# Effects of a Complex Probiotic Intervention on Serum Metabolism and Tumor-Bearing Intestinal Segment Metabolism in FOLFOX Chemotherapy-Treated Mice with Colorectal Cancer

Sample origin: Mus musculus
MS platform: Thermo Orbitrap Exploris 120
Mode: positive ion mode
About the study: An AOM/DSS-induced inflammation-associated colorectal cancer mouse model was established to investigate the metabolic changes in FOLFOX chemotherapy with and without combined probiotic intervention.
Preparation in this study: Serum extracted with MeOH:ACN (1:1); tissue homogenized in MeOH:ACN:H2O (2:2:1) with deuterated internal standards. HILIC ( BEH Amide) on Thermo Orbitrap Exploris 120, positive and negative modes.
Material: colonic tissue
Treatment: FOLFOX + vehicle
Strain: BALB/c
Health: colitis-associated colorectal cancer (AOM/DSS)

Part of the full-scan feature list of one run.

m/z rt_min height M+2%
592.211 1.34 2.1e5 -
599.313 1.34 1.8e5 -
756.553 1.34 1.6e5 -
337.237 1.34 1.1e5 -
371.101 1.34 1.1e5 -
235.094 1.34 1.1e5 -
399.211 1.34 1.1e5 -
388.243 1.34 1.0e5 -
415.185 1.34 9.0e4 -
343.295 1.36 2.5e5 -
552.269 1.36 1.8e5 -
568.243 1.36 1.4e5 -
301.104 1.36 9.5e4 -
530.287 1.37 1.2e6 -
341.243 1.37 4.3e5 -
514.283 1.37 2.4e5 -
552.239 1.37 1.6e5 -
548.335 1.37 1.3e5 -
650.322 1.37 1.2e5 -
363.225 1.37 1.1e5 -
502.389 1.37 1.1e5 -
386.301 1.37 9.7e4 -
258.145 1.38 9.5e5 -
480.405 1.38 6.6e5 -
531.310 1.38 6.2e5 -
290.059 1.38 1.9e5 -
330.112 1.38 1.8e5 -
536.265 1.38 1.5e5 -
259.107 1.38 1.5e5 -
420.241 1.38 1.2e5 -
137.002 1.38 1.1e5 -
464.374 1.38 1.1e5 -
456.405 1.39 1.6e6 5
162.066 1.39 5.7e5 -
280.126 1.39 2.6e5 -
227.139 1.39 2.1e5 -
170.092 1.39 1.3e5 -
508.303 1.40 4.0e5 -
296.100 1.40 3.5e5 -
478.390 1.40 3.4e5 -
